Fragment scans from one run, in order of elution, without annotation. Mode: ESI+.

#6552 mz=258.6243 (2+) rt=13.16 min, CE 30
76.077,100 139.112,89 58.066,58 121.102,47 473.198,43 203.128,40 149.096,15 455.188,12 81.071,11 240.231,10 97.065,10 295.135,9 169.870,9 84.560,8

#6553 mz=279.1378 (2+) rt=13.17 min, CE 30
473.199,100 474.205,26 337.205,21 455.189,16 62.061,10 81.071,8 319.196,8 496.217,5 95.086,5 456.194,5 228.979,4 172.953,4

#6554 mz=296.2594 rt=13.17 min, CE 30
121.102,100 95.087,92 81.071,92 135.117,79 109.102,54 83.086,52 67.055,48 69.071,42 57.071,39 93.071,36 97.102,35 279.233,31 149.133,30 107.086,30

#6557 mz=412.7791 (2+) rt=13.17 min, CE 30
337.206,100 506.362,80 319.195,46 86.097,45 507.367,21 447.288,16 338.210,8 502.329,8 320.199,7 360.222,5 355.217,5 341.241,5 184.073,5 313.440,4

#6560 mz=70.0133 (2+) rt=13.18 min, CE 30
95.215,100 102.585,87 89.393,82 123.261,81 106.496,78

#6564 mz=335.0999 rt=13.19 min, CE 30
335.101,100 230.046,5 81.071,1

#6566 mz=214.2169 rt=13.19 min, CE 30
214.217,100 85.102,4 57.071,4 149.942,3 95.086,3 71.087,2 158.154,2 161.133,2 199.987,2 127.111,2 165.812,2 109.102,2 62.960,2 141.003,2

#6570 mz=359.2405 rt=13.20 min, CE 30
359.242,100 95.910,2 79.049,2 85.116,2

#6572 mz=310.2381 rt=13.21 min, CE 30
57.071,100 69.070,69 275.201,66 247.204,65 67.055,63 125.060,59 93.070,49 71.087,49 132.162,48 60.045,47 293.211,46 85.101,44 83.086,43 121.102,43

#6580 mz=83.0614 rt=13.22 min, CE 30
83.061,100 68.719,39

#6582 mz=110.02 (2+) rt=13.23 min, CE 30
87.005,100 96.010,30 131.975,21 113.964,18 98.513,13 86.506,7 97.010,4 87.506,4

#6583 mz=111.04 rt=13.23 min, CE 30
87.005,100 96.010,29 97.010,17 88.005,11 70.066,5

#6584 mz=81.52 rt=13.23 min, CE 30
54.035,100

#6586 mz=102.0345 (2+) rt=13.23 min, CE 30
60.045,100 59.061,31 56.966,5 61.049,5 61.040,5

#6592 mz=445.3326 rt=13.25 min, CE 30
143.016,100 55.019,71 115.021,14 89.006,8 414.232,8 426.038,7 347.838,7 163.119,6 247.090,6 116.147,6

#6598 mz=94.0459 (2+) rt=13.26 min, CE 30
71.030,100 80.035,60 82.538,19 71.531,14 68.528,12 54.035,12 59.522,11 72.029,10 80.536,9 91.543,7

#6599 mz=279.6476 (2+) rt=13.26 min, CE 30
81.071,100 95.087,99 337.207,88 240.101,81 83.086,75 109.102,69 157.539,68 166.543,60 473.198,57 245.228,57 69.071,53 97.102,50 86.097,43 184.074,42

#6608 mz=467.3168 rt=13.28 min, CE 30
467.315,100 242.751,20 125.972,19 267.891,18 86.906,18

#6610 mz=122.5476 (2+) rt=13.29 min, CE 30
88.024,100 79.019,54 56.966,31 76.516,14 97.029,13 67.511,12 99.532,11 90.526,7 70.013,5 58.505,4

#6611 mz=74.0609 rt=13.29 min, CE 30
74.061,100 56.051,39 57.034,16 58.030,2

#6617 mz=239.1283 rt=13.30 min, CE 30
193.122,100 221.117,83 137.060,19 222.122,13 165.055,13 57.071,12 83.087,8 194.127,5 69.071,5 239.128,4

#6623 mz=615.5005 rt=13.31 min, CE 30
95.086,100 67.055,79 615.500,64 93.070,62 69.071,59 109.101,51 121.102,51 204.027,48 114.086,45 601.136,43

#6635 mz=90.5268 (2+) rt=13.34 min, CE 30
92.106,100 72.082,91 62.982,87 164.762,56 140.639,53 145.849,50 69.741,46 52.858,45

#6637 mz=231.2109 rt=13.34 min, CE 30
231.211,100 58.066,34 149.132,31 161.133,28 121.101,24 95.086,23 69.071,20 135.118,18 175.148,18 103.097,15 144.010,15 93.071,14

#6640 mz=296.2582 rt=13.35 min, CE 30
95.086,100 81.071,71 109.102,59 85.066,41 67.055,41 121.102,41 135.117,37 83.087,35 123.118,33 57.071,33 161.134,33 71.050,33 93.071,31 69.071,30

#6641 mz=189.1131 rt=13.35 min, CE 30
189.115,100 148.087,32 101.710,23 132.748,23 107.061,22 60.481,19 54.298,18 64.136,17 62.369,17

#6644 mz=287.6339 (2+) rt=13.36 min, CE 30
184.074,100 240.100,98 256.004,80 335.167,62 104.108,52 287.635,47 86.097,42 81.071,29 67.055,26 69.071,19 95.087,18 165.526,17 109.102,16 197.284,14

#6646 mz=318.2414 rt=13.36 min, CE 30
318.241,100 165.105,2 126.622,2 139.517,2 58.847,2 206.820,2

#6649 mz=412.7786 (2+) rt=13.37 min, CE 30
337.206,100 506.361,70 86.097,50 319.196,43 507.365,19 115.076,18 338.209,17 163.016,12 447.286,8 360.222,7 320.199,6 341.241,6 377.350,6 502.326,5

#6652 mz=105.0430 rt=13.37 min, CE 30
60.082,100 64.017,73 58.066,24 61.085,4

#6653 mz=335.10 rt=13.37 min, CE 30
335.100,100 230.046,4

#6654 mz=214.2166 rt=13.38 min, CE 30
214.216,100 71.086,5 72.045,4 114.092,4 158.154,4 85.102,3 57.071,2 95.086,2 88.077,1 109.101,1 69.071,1 172.169,1 74.061,1 141.000,1

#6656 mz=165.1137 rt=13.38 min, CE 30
124.087,100 148.087,48 107.061,31 165.114,28 125.082,13 120.081,10 142.967,10 125.071,8 83.061,7

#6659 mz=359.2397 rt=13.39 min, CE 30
359.239,100 175.901,3 95.086,2 78.952,2 71.104,2 63.961,2

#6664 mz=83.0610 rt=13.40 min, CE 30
83.062,100 61.502,48

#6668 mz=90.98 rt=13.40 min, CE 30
78.416,100 72.064,88

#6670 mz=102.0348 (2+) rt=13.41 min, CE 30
60.045,100 59.062,34 61.049,6 61.041,4

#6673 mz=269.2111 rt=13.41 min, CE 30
95.086,100 269.209,98 57.071,88 209.190,47 81.071,34 111.117,31 69.071,31 85.102,30 71.086,30 55.055,25 93.071,23 101.065,21 109.102,21 147.190,21

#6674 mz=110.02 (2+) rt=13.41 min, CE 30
87.005,100 96.010,30 131.975,19 113.964,16 98.513,15 86.506,8 87.507,5 97.010,4 78.000,4

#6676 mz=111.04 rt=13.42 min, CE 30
87.005,100 96.010,30 97.010,18 88.005,5

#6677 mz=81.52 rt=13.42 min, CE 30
54.035,100

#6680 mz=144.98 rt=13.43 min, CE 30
121.967,100 62.930,18 144.983,10 122.020,7 59.061,7 90.020,5

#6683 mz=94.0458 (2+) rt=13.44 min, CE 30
71.030,100 80.035,42 82.538,17 59.522,14 72.029,10 68.527,10 71.530,10 54.035,8 80.536,8 81.034,6 91.543,5

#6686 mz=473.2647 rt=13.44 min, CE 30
59.061,100 64.978,6 195.010,5 181.884,5 153.156,4

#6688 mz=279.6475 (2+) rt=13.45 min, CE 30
157.539,100 166.543,96 184.074,47 95.086,46 81.071,42 104.108,39 109.102,36 69.071,32 67.055,32 337.206,30 83.086,27 169.047,24 279.650,20 86.097,19

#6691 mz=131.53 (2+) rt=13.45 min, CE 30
97.010,100 87.005,75 88.005,64 99.513,46 98.008,39 88.024,36 97.029,21 76.516,21 89.003,20 108.518,19 85.521,18 96.010,18 98.513,17 100.511,15

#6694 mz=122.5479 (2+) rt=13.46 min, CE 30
88.024,100 79.019,53 56.966,32 76.516,14 97.029,13 67.511,12 99.532,11 90.527,5 88.526,5 70.013,4 58.505,4

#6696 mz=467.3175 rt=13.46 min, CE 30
467.317,100 155.011,93 92.106,60 313.273,36 57.071,30 98.985,20 307.286,19 71.073,18 70.981,17 137.875,16 175.847,16

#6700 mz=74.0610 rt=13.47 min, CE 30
74.061,100 56.051,31 57.035,15 58.030,2 61.015,2 57.071,1

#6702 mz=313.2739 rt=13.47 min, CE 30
57.071,100 71.086,71 57.034,41 85.102,38 95.086,36 313.275,32 69.071,28 81.071,27 109.102,24 83.086,23 119.086,9 67.055,9 97.102,8 159.022,8

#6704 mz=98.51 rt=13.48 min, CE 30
57.046,100

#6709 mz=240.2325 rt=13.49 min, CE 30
69.071,100 111.118,77 83.086,73 71.086,49 60.045,48 58.066,25 97.102,24 198.222,22 57.071,20 240.232,16 88.077,15 177.892,12

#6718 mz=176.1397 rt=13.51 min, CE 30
118.087,100 130.065,13 130.033,4

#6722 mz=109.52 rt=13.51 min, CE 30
87.005,100 96.010,24

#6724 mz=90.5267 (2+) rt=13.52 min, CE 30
72.082,100 62.983,65 101.578,55 136.452,55 166.170,53 103.293,53 93.412,52 152.381,50

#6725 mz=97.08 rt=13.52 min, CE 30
56.051,100 97.077,53 57.046,4

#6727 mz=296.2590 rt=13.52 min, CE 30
95.086,100 81.071,80 109.102,57 67.055,46 99.081,40 71.087,31 83.086,31 279.232,29 147.118,27 69.071,25 57.071,24 123.118,24 85.066,23 161.133,18

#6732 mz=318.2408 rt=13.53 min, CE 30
318.241,100 302.708,1 156.194,1 89.061,1

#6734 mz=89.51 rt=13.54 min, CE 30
72.082,100 72.045,28 51.039,18 67.932,17

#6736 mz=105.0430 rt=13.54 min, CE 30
64.017,100 60.082,29 58.066,26

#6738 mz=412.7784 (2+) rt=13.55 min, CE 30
337.207,100 506.362,66 319.196,52 86.097,43 507.363,18 338.208,15 360.220,14 447.287,8 163.016,7 320.202,5 125.000,5 691.503,4

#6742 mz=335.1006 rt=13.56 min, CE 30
335.101,100 230.046,6 92.106,1 95.087,1 262.222,1 168.097,1

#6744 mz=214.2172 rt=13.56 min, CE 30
214.218,100 57.071,7 109.102,6 85.102,6 71.087,3 127.113,2 149.940,2 92.099,2 172.171,2 143.976,2 83.087,2 141.000,2 74.061,1 95.086,1

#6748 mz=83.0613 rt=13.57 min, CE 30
83.061,100 71.493,26 57.095,25 67.221,25

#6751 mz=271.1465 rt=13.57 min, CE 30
95.086,100 159.021,92 57.071,74 73.088,62 182.156,62 109.102,60 69.071,56 81.071,52 93.892,49

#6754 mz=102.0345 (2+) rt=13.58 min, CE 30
60.045,100 59.061,38 61.049,5

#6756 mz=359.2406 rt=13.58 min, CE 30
359.242,100 318.241,8 92.100,2 57.487,2 163.413,2 169.618,2 72.744,2 53.741,2

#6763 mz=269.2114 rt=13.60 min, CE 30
95.087,100 81.071,71 57.071,59 71.087,45 109.102,44 226.253,34 121.012,33 67.055,33 83.087,33 109.124,32 119.125,32 55.031,30 68.983,28

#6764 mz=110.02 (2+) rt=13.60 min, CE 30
87.005,100 96.010,29 131.975,21 113.965,17 98.513,13 86.506,7 97.011,6

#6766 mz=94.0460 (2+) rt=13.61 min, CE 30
71.030,100 80.035,72 82.538,24 54.035,21 72.029,15 68.528,13 59.522,12 71.531,12 80.536,11 81.034,10

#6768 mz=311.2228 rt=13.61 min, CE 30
293.211,100 57.071,39 71.086,33 159.021,18 95.086,18 83.086,13 247.208,13 294.214,13 275.201,10 215.083,10 69.071,9 97.102,9 107.085,9 81.071,9

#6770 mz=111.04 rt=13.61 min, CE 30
87.005,100 96.010,23 97.010,11 88.005,9 70.066,4

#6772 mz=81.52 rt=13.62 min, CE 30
54.035,100

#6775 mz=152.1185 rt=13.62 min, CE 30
97.010,100 88.005,71 98.008,52 152.118,48 111.021,38 112.019,24 88.024,24 89.003,21 106.015,12 133.975,12 100.015,11 110.072,10 111.092,8 138.980,8

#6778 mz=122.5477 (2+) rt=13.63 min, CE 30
88.024,100 79.019,54 56.966,30 76.516,15 97.029,13 99.532,11 67.511,11 90.527,7 88.526,6 70.013,5

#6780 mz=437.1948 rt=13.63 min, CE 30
437.196,100 81.071,5 95.086,3 97.875,2 318.977,2 333.101,2 154.138,2 286.952,2

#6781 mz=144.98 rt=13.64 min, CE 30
121.967,100 62.930,17 144.983,8 90.021,8 81.015,6 59.062,5 122.020,5

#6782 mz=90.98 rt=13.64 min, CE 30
72.082,100

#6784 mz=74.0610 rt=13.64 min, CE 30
74.061,100 56.050,39 57.034,15

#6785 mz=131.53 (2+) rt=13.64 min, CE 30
97.010,100 87.005,93 88.005,69 99.513,55 98.008,38 88.024,26 98.513,23 108.518,23 96.010,20 89.003,20 100.511,18 97.029,17 76.516,17 85.521,15

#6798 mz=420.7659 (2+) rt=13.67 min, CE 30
506.362,100 335.166,88 86.098,55 341.266,38 321.148,30 73.931,28 229.536,27 818.702,25 748.468,24 61.339,24 168.146,23 512.265,23 77.462,23 156.140,21

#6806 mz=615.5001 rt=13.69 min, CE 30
81.071,100 95.086,88 109.102,81 67.055,63 90.075,52 69.071,52 161.133,51 154.976,44 154.964,44 50.906,40

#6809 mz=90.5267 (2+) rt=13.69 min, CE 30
72.082,100 62.983,51 121.793,44 73.085,43 130.301,43 63.174,43 74.976,42 79.160,41 57.904,41 177.793,41 60.601,37

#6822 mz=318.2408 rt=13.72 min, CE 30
318.241,100 86.948,1 87.935,1 135.006,1

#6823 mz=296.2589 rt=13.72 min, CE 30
57.071,100 127.112,93 81.071,49 95.086,48 109.102,43 67.055,36 135.118,36 169.123,33 279.233,29 121.102,23 69.071,21 93.071,16 123.118,16 107.086,16

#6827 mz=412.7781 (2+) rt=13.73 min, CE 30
337.206,100 506.362,81 319.195,61 86.097,50 507.365,31 338.209,21 360.222,17 447.287,16 320.200,9 355.214,6 163.015,5 82.369,5 83.092,4 107.086,4

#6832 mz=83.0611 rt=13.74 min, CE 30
83.061,100 51.659,40 66.291,38 74.102,38 66.700,37 65.746,36

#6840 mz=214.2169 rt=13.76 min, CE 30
214.217,100 149.941,7 71.086,6 57.071,5 88.076,5 141.001,5 199.115,4 95.087,4 97.115,4

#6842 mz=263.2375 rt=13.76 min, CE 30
81.071,100 95.086,60 109.101,50 167.874,43 225.220,40

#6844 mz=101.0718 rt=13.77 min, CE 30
60.045,100 59.061,35

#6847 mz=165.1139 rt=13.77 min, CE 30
124.087,100 148.087,44 107.061,33 165.114,23 125.083,12 142.968,9 83.061,7

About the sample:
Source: Zea mays
MS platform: Thermo Q Exactive Orbitrap
Study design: Maize plants were grown under different temperature regimes (normal, hot day, hot day and hot night). Developing kernels were sampled at several days after pollination.
Method: positive mode
Treatment: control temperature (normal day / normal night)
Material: Maize kernel
Time: 16 days after pollination
Sample: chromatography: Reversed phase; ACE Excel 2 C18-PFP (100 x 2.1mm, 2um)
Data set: 2014 Biotron Experiment Metabolites
Accession: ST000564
